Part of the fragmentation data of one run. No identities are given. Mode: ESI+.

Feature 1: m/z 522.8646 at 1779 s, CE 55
strong (>30%): 162.106 187.161 254.829 343.254 458.724

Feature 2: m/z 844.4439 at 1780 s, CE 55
strong (>30%): 60.905 64.067 145.185 187.047

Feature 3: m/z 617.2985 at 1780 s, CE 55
strong (>30%): 80.093 82.048 109.101 152.939 195.783 206.062 213.804 263.800 364.747 503.131

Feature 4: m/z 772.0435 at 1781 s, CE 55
strong (>30%): 58.968 330.712 473.848 513.910

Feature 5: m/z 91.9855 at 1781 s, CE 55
strong (>30%): 61.243 87.369

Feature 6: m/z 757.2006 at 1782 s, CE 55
strong (>30%): 54.944 101.080 103.957 321.681

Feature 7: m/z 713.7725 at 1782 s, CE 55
strong (>30%): 91.094 250.186 264.024 311.197 434.421

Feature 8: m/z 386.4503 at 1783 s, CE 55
strong (>30%): 60.048 62.131 63.596 66.816 67.421 73.693 83.333 104.352 118.311 172.935 218.173 288.447

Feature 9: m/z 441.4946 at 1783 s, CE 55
strong (>30%): 103.882 110.142 119.949 251.714 262.227 357.950

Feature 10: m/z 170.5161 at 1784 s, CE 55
strong (>30%): 53.163 54.406 57.928 60.037 65.237 118.335 119.459

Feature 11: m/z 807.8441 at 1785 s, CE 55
strong (>30%): 58.781 59.563 61.993 68.589 70.162 75.349 82.822 103.629 107.762 286.014 570.387

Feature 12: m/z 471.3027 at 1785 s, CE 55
strong (>30%): 64.910 92.095 152.909 335.013

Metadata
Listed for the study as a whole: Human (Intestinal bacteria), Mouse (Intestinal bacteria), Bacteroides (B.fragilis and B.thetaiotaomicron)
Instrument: Thermo Q-Exactive HF
Method: Fmoc-derivatization-LC-HRMS
Time: 24 h
Treatment: 13C-labelled inulin tracer
Material: microbial cells
This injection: sample source: Human feces
Dataset: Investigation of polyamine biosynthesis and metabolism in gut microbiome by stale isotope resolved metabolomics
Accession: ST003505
